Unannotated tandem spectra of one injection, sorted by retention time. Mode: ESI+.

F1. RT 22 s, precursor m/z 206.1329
m/z;Rel. Int.
189.1342;654
188.0464;250
186.0731;711
150.0940;845
145.9297;999
141.9568;596
129.9856;557
112.0738;788
76.0060;807

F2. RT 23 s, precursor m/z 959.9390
m/z;Rel. Int.
864.7095;409
853.9693;605
839.8611;515
838.5927;999
781.6905;394
755.9111;515
746.6815;454
662.9033;727
610.1444;530
609.2009;515
572.8511;530
390.0896;863
369.1415;500
365.2289;560
333.9217;575
299.1166;651
177.0001;863
102.9089;605

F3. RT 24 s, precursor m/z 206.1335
m/z;Rel. Int.
204.1339;726
204.0770;272
202.0207;590
187.9564;863
186.0949;711
186.0731;605
177.1219;757
168.0662;666
166.0803;303
153.0291;999
149.0985;832
145.9370;666
144.9913;575
142.0873;575
115.0000;787
99.0713;530
95.0872;636
90.8697;560

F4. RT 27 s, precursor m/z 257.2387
m/z;Rel. Int.
236.7558;78
228.9183;571
220.1367;648
200.1753;571
199.9332;882
186.9591;648
173.0299;584
167.1386;272
164.1470;519
139.1328;584
133.0942;999
125.0953;597
107.0787;467
103.0562;597
83.9717;506

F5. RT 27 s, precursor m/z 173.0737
m/z;Rel. Int.
171.0617;890
152.0532;999
145.1182;654
137.0305;999
127.9538;708
100.9899;799

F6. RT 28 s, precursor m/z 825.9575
m/z;Rel. Int.
693.8409;806
693.7990;578
680.4755;999
639.0848;806
611.6053;561
568.0029;929
561.8915;561
561.7972;613
464.9193;596
453.0243;631
429.9813;648
426.7891;561
353.2645;701
340.9374;911
335.8993;736
330.9680;666
320.9367;613
138.0621;683

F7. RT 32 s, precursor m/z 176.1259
m/z;Rel. Int.
176.1257;999
168.1848;198
158.1202;427
156.1019;562
143.0115;520
141.0938;500
139.9532;385
138.1206;572
137.9639;333
132.9886;458
132.0144;614
131.0997;312
131.0026;552
130.1218;510
129.9538;312
129.1170;479
118.0136;385
98.9564;479

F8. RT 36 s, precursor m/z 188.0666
m/z;Rel. Int.
170.9792;979
166.1085;999
163.9457;918
146.0643;959
145.9332;999
142.0635;673
128.9395;632
125.9873;979
119.0710;755
101.9622;877
97.9690;612

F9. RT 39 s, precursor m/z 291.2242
m/z;Rel. Int.
273.2239;114
273.0332;177
271.2603;114
247.9579;213
243.9567;204
214.7606;132
208.1971;109
203.0150;150
193.9706;191
188.0655;114
161.1395;154
160.1337;999
159.9871;132
158.1198;127
142.1275;182
132.0699;272
113.0196;223
93.8801;173

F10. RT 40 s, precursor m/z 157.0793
m/z;Rel. Int.
141.9615;312
140.0050;336
129.1022;320
117.9293;336
116.9824;999
115.9644;344
113.9651;128
96.9241;352
82.9046;488

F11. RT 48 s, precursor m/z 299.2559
m/z;Rel. Int.
282.0543;280
280.2324;195
279.0709;268
273.8758;262
261.2172;213
258.2441;311
257.2466;999
254.8335;353
252.0834;268
246.7999;225
244.0376;335
241.2477;201
239.2796;195
239.2402;414
219.9361;347
177.0266;238
125.1021;286
121.9986;335

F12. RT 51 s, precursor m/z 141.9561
m/z;Rel. Int.
141.9543;500
139.9844;999
130.9994;351
125.9917;510
122.9743;531
120.0654;351
117.9357;457
111.0018;531
108.0900;478
98.9564;468
97.0689;670

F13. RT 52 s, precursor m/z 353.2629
m/z;Rel. Int.
351.2853;347
351.2062;347
341.2416;379
337.0087;400
336.1507;358
295.2499;536
295.1887;536
295.1507;294
291.1029;494
258.9480;410
226.8663;305
191.1702;999
188.0245;442
131.0040;494
127.0191;494

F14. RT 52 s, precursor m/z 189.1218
m/z;Rel. Int.
186.9597;489
174.8487;469
172.0940;438
170.0922;133
170.0559;336
167.9706;428
164.8668;194
163.9431;999
149.9642;571
146.0595;479
143.0733;398
128.9846;500
117.9422;194
117.0750;510
115.0704;489

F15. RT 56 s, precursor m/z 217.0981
m/z;Rel. Int.
215.1604;999
215.0903;872
201.0153;636
199.1068;654
177.9465;872
176.9345;962
159.9670;726
157.9772;962

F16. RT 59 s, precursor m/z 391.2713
m/z;Rel. Int.
387.2373;389
334.2200;424
333.1476;380
316.9101;256
309.1569;424
302.2188;283
279.1588;495
244.8218;451
167.0422;495
149.0225;999
131.1636;44

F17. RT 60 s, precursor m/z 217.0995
m/z;Rel. Int.
201.1565;618
199.0985;836
198.9553;799
187.9264;563
178.9249;581
168.9988;744
167.1438;91
166.0367;999
83.8952;381

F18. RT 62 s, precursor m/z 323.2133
m/z;Rel. Int.
321.2405;562
307.1515;325
303.2906;475
293.9315;574
285.2891;949
285.2813;462
283.2923;487
283.2487;412
280.8990;549
267.2705;500
247.0938;649
230.0157;500
229.0659;450
228.9635;999
226.9534;487
226.8845;687
169.0013;399
120.0872;487

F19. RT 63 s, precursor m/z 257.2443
m/z;Rel. Int.
257.2449;999
251.0477;299
239.2087;360
239.1595;317
221.1950;317
215.0844;128
212.9301;256
211.9380;280
204.8566;225
199.0647;445
197.8199;286
195.1142;262
189.9642;110
172.9330;280
144.0796;256

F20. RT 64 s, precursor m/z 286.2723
m/z;Rel. Int.
284.2947;822
284.0867;790
271.2062;709
245.0865;677
245.0055;999
242.9662;596
228.9515;516
227.1154;306
216.1980;822
215.1984;773
201.1847;564
198.0188;612
174.9567;838
171.0253;564
129.0367;886
123.9473;242
111.0837;790
108.9525;709

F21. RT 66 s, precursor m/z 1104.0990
m/z;Rel. Int.
1026.5718;210
944.0311;273
918.9886;284
913.8857;294
909.6672;515
900.6561;210
837.7512;358
787.7166;410
786.8398;568
731.1015;358
730.0848;231
683.9267;536
654.0021;252
557.8416;200
261.1111;379
188.0655;347
183.1062;999
165.0892;421

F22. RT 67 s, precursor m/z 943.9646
m/z;Rel. Int.
940.7315;636
912.6343;681
758.3416;885
708.9084;999
692.9651;590
690.0292;931
661.9602;794
580.9910;976
568.1447;704
550.8317;908
469.2112;999
431.9516;885
342.9421;772
321.2395;590
289.8276;794
281.7166;658
266.9217;999
155.8532;636

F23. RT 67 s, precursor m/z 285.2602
m/z;Rel. Int.
283.2655;660
269.1568;528
267.1428;585
265.2492;848
263.9485;679
246.8935;170
229.0116;886
226.1146;999
224.1617;603
206.2003;452
203.9575;509
194.0731;207
194.0000;886
187.9180;264
172.9775;547
143.1066;509
132.1431;660

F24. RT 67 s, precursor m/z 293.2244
m/z;Rel. Int.
291.2223;354
276.2156;345
274.2215;424
273.2169;690
246.9560;407
232.1241;354
203.0291;318
179.8389;389
177.0132;530
168.9650;292
165.9827;380
160.1344;999
158.1248;486
143.9673;265
142.1226;760
135.1176;318
98.0951;336
82.8684;469

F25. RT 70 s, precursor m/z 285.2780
m/z;Rel. Int.
285.2786;999
283.1563;391
265.2532;237
262.8602;211
248.2495;179
248.0959;250
239.1503;282
224.1052;263
222.0395;307
195.1198;237
193.9985;269
191.1814;166
187.1768;256
144.1083;327
117.0858;307
113.0513;263
111.0816;621
107.0890;365

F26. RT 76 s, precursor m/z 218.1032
m/z;Rel. Int.
216.0955;899
198.0636;283
198.0076;882
178.1111;649
177.9439;599
177.0068;533
174.9883;782
156.9733;666
151.1393;999
149.0158;183
131.0883;782
118.0914;549

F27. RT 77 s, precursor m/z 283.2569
m/z;Rel. Int.
281.2428;653
281.1127;864
266.2591;749
265.2446;634
240.0283;788
239.0212;557
237.0714;999
229.2197;768
226.8995;577
221.0321;845
219.2195;768
213.1829;903
195.1783;711
194.0040;845
144.0009;845
129.0910;692
100.9560;711
75.0634;903

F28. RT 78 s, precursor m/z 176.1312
m/z;Rel. Int.
176.1308;999
173.0798;287
164.9078;172
161.0588;205
159.1275;352
158.9671;344
158.1198;328
136.0771;262
135.0946;336
129.1113;491
120.1202;467
116.9804;311

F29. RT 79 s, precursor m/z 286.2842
m/z;Rel. Int.
284.1506;841
268.2730;587
248.2560;571
245.9660;555
244.9433;618
216.9009;602
213.0842;492
212.0918;539
194.0027;745
186.9429;824
184.0023;872
155.1809;555
140.1017;666
135.1177;761
124.9708;698
103.0745;856
98.1031;793
96.0873;999

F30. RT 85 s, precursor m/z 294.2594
m/z;Rel. Int.
280.1956;150
279.2303;150
275.2243;169
274.7755;109
274.2413;143
271.9425;165
212.8690;128
179.1857;173
161.1401;150
160.1333;999
160.0299;180
143.1328;207
142.1227;135
140.0426;120
135.0482;214
128.0011;180
127.1021;210
108.8715;143

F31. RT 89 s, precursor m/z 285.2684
m/z;Rel. Int.
265.2434;524
265.2142;524
229.2044;500
225.1073;999
212.0018;524
195.1809;675
193.9998;612
189.0465;537
164.9869;524
163.1439;462
161.0284;524
154.0968;487
153.1373;612
135.0829;549
126.9383;500
125.1376;612
125.0931;549
117.0944;475

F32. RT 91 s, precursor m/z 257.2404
m/z;Rel. Int.
239.1686;916
237.0313;566
223.0517;799
215.2011;766
196.9643;583
187.1767;666
177.9570;350
174.9303;883
169.9858;583
167.9551;999
159.1399;816
146.0618;699
145.1206;983
103.0804;799

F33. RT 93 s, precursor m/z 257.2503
m/z;Rel. Int.
239.1440;638
237.9483;956
237.2244;956
223.0071;871
219.2104;999
195.9127;829
193.0459;723
185.9861;935
177.9092;723
140.9767;850
137.9731;680
107.8460;361

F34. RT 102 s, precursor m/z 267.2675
m/z;Rel. Int.
267.2665;369
265.1106;543
249.2538;291
238.0439;495
219.0190;388
211.2057;446
192.9354;330
190.0822;359
134.9465;330
109.1062;446
97.1043;999

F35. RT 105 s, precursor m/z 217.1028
m/z;Rel. Int.
217.1059;999
202.1937;209
158.7988;39
144.0869;398
143.0687;255
131.0064;359
128.9870;183

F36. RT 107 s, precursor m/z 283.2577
m/z;Rel. Int.
281.0893;599
245.8660;583
245.1831;749
243.2332;583
241.2076;549
225.1104;500
224.9164;533
193.9846;999
177.1140;682
176.9816;400
173.1033;549
170.9916;366
159.1451;932
151.0121;516
141.1305;649
138.1417;899
103.0806;666
101.0680;949

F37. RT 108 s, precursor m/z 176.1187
m/z;Rel. Int.
174.1180;500
158.9593;588
158.1179;999
151.0536;433
144.0414;89
143.9865;588
141.9643;511
118.0396;422

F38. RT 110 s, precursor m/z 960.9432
m/z;Rel. Int.
958.9542;717
957.9869;695
957.5927;977
906.8602;781
891.6423;890
880.5643;912
853.2827;847
804.0541;934
762.0622;999
754.8386;781
733.3901;717
731.0583;803
668.7159;868
641.7889;847
619.8270;825
514.2258;868
408.3314;999
221.0767;781

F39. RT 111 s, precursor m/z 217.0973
m/z;Rel. Int.
199.9079;835
198.9243;688
186.0242;655
177.0874;508
174.9909;655
162.8467;98
145.0751;688
144.0793;737
143.0710;721
137.0864;213
136.9186;557
128.0664;999
118.1412;475
87.0930;639
79.9312;655

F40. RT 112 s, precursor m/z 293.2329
m/z;Rel. Int.
273.2502;123
270.7066;113
235.0440;128
233.1227;104
221.1092;109
215.8907;142
208.9874;111
188.0245;140
162.1338;113
161.1411;203
161.0612;125
160.1350;999
158.1173;125
142.8330;118
142.1251;104
142.0490;150
139.0434;113
94.9203;109

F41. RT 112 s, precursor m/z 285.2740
m/z;Rel. Int.
283.2620;732
283.1644;591
265.1559;661
258.2375;676
248.2431;535
244.9337;605
243.2268;619
223.0745;676
221.1920;661
205.1957;661
201.1789;577
197.0761;788
194.0010;999
193.1040;703
158.9363;506
131.1065;492
121.1056;563
119.0666;506

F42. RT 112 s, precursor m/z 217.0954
m/z;Rel. Int.
215.0867;461
214.9793;461
203.9376;922
200.9193;576
199.0927;730
196.9476;845
183.1069;711
176.9325;999
163.9201;826
130.0627;749
125.9917;711

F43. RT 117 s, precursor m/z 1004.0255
m/z;Rel. Int.
944.9916;162
944.6671;80
944.1350;82
943.9962;999
921.1497;118
918.2346;66
909.2831;85
883.6143;96
833.3964;121
748.9777;77
742.8142;82
694.5380;129
671.9570;85
659.8373;88
501.1594;121
452.1138;82
175.0357;85
150.8531;159

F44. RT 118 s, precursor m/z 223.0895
m/z;Rel. Int.
221.0767;479
207.1417;771
207.0357;624
204.9877;208
194.8974;624
182.9753;999
181.9321;812
180.9616;604
175.0251;791
173.0561;978
155.0072;791
141.9666;999
133.9819;833
99.9606;125

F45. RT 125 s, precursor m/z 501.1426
m/z;Rel. Int.
499.0810;555
483.5627;745
472.1691;587
457.0273;777
455.1615;555
441.9189;523
441.4713;888
441.2828;523
422.2702;809
413.2686;539
411.9588;587
387.0726;539
370.2204;619
353.4214;507
340.0957;619
278.1441;571
277.0234;825
133.9312;999

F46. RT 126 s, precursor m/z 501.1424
m/z;Rel. Int.
467.2347;706
451.5045;706
410.9938;827
380.1034;603
369.3324;964
369.0953;689
346.9896;792
334.9441;551
313.9408;568
281.0924;551
261.0884;878
241.1579;603
188.1446;844
188.1064;637
158.9617;861
137.0630;844
131.0086;999
98.9880;603

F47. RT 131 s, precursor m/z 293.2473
m/z;Rel. Int.
293.2432;999
282.9840;158
273.2123;275
254.8810;218
244.9586;105
236.0672;162
235.0562;138
211.0004;133
200.8544;133
161.1409;142
160.1320;582
158.1223;206
152.0433;133
142.1238;287
133.9772;158
133.0941;210
113.0915;170
91.8607;174

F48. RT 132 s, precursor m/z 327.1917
m/z;Rel. Int.
325.1572;430
325.1249;450
311.1227;360
305.0517;280
286.2777;260
285.2788;999
267.2632;519
232.9647;390
217.0831;509
205.1985;340
205.0076;350
194.1951;420
193.1814;380
189.1669;90
189.0382;410
156.9483;430
141.0926;509
123.1177;410

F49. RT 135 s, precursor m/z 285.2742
m/z;Rel. Int.
285.2777;999
283.2219;128
283.1587;158
269.0851;180
267.0486;214
265.1397;139
247.9673;195
243.2330;139
228.1061;173
219.2164;150
197.1907;150
131.0019;184
125.0976;139
125.0575;146
117.0923;154
115.0725;158
103.0744;131
81.9975;173

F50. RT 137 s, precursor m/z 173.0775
m/z;Rel. Int.
173.0786;999
163.0245;479
158.0022;245
154.0671;459
153.0289;591
146.9593;560
132.0105;438

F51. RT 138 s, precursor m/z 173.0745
m/z;Rel. Int.
173.0767;999
158.0051;300
154.0350;164
140.0380;65
133.9301;218
132.9358;235
125.9872;115
123.9118;76
115.0341;180
113.9417;218
113.0238;257
112.1138;191

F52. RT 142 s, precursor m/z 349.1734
m/z;Rel. Int.
347.1843;792
329.1890;754
315.1657;811
311.2984;999
302.0907;867
294.1295;905
269.1080;848
267.7516;641
253.0923;867
238.9042;848
221.1093;679
217.8074;867
216.1072;773
212.0888;924
211.0727;848
185.0848;886
171.9740;905
101.0639;811

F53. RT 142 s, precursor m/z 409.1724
m/z;Rel. Int.
348.9461;375
345.0352;714
340.2315;839
338.9736;999
334.1034;714
332.8423;856
320.9330;731
318.1511;856
306.9387;677
302.8556;624
284.1303;714
283.2923;927
270.0098;624
260.1536;767
242.9972;802
193.0377;749
169.9703;677
96.0892;624

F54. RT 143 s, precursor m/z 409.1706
m/z;Rel. Int.
406.6604;651
381.1986;591
369.2332;469
368.2167;636
365.1528;545
362.1358;712
323.2261;742
319.9356;636
301.1438;515
297.0687;727
279.8095;515
276.8910;469
275.1155;757
264.9293;606
227.9379;999
202.9584;757
183.1017;636
130.9973;712

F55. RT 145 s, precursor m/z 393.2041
m/z;Rel. Int.
393.2076;999
391.2498;302
370.2204;449
351.1354;263
342.9054;263
336.0085;496
332.0186;325
328.1607;240
326.1773;263
311.1649;240
303.1050;263
272.9181;294
264.1588;364
246.9781;387
227.0793;178
182.0985;325
149.0258;287
136.9536;302

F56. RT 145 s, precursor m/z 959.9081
m/z;Rel. Int.
957.9843;524
951.8310;475
918.1863;704
869.9195;442
860.9386;769
820.6166;377
792.2417;999
782.8423;557
769.1050;753
708.5856;688
652.4151;475
557.8885;426
448.0143;557
435.8194;721
418.9519;557
370.7873;344
283.1549;524
82.0372;573

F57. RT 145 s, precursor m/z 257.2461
m/z;Rel. Int.
257.2462;999
255.1384;324
240.1577;342
224.1350;421
218.9396;307
198.2485;88
197.9908;552
194.9530;289
194.9308;272
188.0382;272
173.1582;421
166.9765;350
159.1048;500
145.1015;96
135.1523;53

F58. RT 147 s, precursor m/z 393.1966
m/z;Rel. Int.
352.1879;685
324.2608;852
318.9752;815
311.1720;796
309.1707;833
281.1626;703
279.1107;740
265.1852;944
221.1862;685
187.0435;925
176.8280;944
167.0357;648
166.0623;815
165.0049;722
149.0227;999
141.0596;962
125.0041;759
88.9188;759

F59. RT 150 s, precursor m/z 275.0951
m/z;Rel. Int.
275.0960;506
259.0825;351
246.0249;364
240.0630;297
225.0027;344
220.1455;344
216.0836;297
215.0493;385
208.1366;304
203.0858;459
202.0893;999
189.1997;331
187.1141;304
184.0749;594
168.0840;452
130.0740;317
128.0663;304
113.9651;304

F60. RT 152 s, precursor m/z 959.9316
m/z;Rel. Int.
927.9570;826
922.0132;692
919.2597;769
902.2153;749
885.1035;999
800.1592;807
793.0986;692
735.0023;673
723.1054;788
680.0182;788
664.0613;846
663.0411;846
603.1345;653
591.7811;807
589.9960;653
369.1450;903
346.9673;807
135.0065;711

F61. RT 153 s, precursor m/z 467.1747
m/z;Rel. Int.
439.6502;926
425.0763;636
411.8175;708
410.9376;618
403.6760;691
389.3980;636
383.2646;636
380.0609;618
368.1900;854
340.0958;872
316.0815;799
301.0712;727
295.1236;781
294.1705;727
293.1371;636
251.1301;708
207.0702;999
137.0678;727

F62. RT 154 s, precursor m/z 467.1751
m/z;Rel. Int.
448.7222;806
433.7735;631
426.2216;543
425.1253;491
403.8277;561
387.2337;543
360.8944;613
351.1577;245
291.8777;789
247.1814;649
235.1142;999
231.0793;631
224.8655;649
220.1751;315
214.0845;719
197.0817;456
173.9237;649
156.1416;929

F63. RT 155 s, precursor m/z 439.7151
m/z;Rel. Int.
438.1616;186
437.2347;999
435.9689;315
432.2289;244
409.6837;229
402.1817;249
400.2325;182
395.1328;249
380.9770;287
364.2177;196
327.0224;172
307.1688;177
283.1616;186
280.1290;220
251.9190;234
206.9784;225
181.0446;196
175.9980;239

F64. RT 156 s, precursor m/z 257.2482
m/z;Rel. Int.
257.2465;999
255.2687;221
255.2242;215
255.1262;264
254.8460;276
239.2425;282
237.1631;276
223.0487;221
221.0322;227
214.9764;227
205.0218;215
192.0407;343
184.9292;202
181.0794;276
159.0922;270
125.1331;245
113.0767;227
98.9781;300

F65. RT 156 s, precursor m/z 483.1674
m/z;Rel. Int.
464.1554;653
451.1747;639
441.2730;639
423.0146;453
411.1027;506
395.1208;773
351.1465;999
335.1845;453
335.1046;706
334.9331;466
288.2746;506
285.1139;533
278.9145;533
256.1152;453
254.1063;453
206.9812;666
147.1124;693
147.0424;493

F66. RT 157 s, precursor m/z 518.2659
m/z;Rel. Int.
501.9970;606
480.4821;999
478.0727;556
445.9566;655
419.2940;524
400.0970;818
387.2643;770
385.2539;720
368.0828;901
345.0904;655
327.2419;770
325.2110;720
319.9852;671
290.9909;835
268.1684;671
259.0248;868
181.0459;720
129.0954;720

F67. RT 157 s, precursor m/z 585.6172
m/z;Rel. Int.
577.0356;827
519.5102;741
496.0310;689
433.1105;741
423.1988;655
406.1706;741
403.1481;861
365.0917;723
353.2155;758
353.1557;861
304.2736;655
266.1452;861
230.0578;672
219.1044;999
215.2508;706
129.0999;758
110.0729;706
106.0637;810

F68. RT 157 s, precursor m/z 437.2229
m/z;Rel. Int.
422.2333;860
417.2672;640
383.1398;540
374.2057;479
353.8780;860
337.0088;979
286.1869;679
284.1537;900
269.9868;660
235.1447;739
200.0711;520
191.0712;979
181.1089;360
181.0205;580
156.1267;779
141.9544;860
136.0932;999
110.0728;900

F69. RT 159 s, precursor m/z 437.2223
m/z;Rel. Int.
435.2751;682
417.9543;649
393.2479;999
376.9709;649
363.0298;716
360.9964;649
353.2342;616
328.8567;716
321.8819;649
311.0806;666
304.7424;749
284.0697;616
247.0561;749
183.0073;766
166.0776;616
132.1248;766
110.0791;682
78.1003;633

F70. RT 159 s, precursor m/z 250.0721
m/z;Rel. Int.
248.0989;782
239.1378;216
237.1233;999
237.0957;333
233.0771;400
232.0786;483
227.9587;882
213.1217;483
209.9667;699
207.0242;799
149.0108;882
143.0209;799
135.0389;682
128.9891;216
120.0828;916
113.0153;849
111.0689;333
78.9379;533

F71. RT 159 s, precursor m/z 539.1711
m/z;Rel. Int.
536.2446;610
535.9221;711
518.8345;593
509.9023;593
498.4864;626
480.4833;948
447.1089;576
396.8633;525
386.0863;999
355.8911;643
348.1583;508
308.1635;830
247.9328;796
208.1022;728
181.0499;847
167.0742;643
143.1185;660
143.0495;847

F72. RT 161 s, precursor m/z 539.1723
m/z;Rel. Int.
537.2497;596
534.9274;447
523.1680;473
507.9941;491
507.4829;473
499.0139;999
498.5049;456
493.9632;500
480.9925;456
480.4789;552
478.9758;403
446.1331;517
387.7422;517
342.0287;473
297.1439;438
257.9497;412
225.9560;482
181.0510;508

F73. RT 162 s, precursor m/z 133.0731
m/z;Rel. Int.
133.0753;999
131.0632;342
125.9403;491
113.9629;526
106.0022;421
97.0219;403

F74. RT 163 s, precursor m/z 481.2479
m/z;Rel. Int.
473.2506;644
439.1952;552
426.1845;762
417.0069;762
407.7001;670
398.0258;762
392.8218;697
391.1158;500
339.1163;591
337.6666;644
315.1190;999
306.8897;591
305.0760;539
301.1090;605
297.1130;578
293.2256;881
276.0999;631
234.0717;578

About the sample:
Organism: Homo sapiens
Mass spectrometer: maXis
Material: skin swab
Method: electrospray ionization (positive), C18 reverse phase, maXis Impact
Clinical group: healthy
Extract: ethanol-water (1:1)
Study: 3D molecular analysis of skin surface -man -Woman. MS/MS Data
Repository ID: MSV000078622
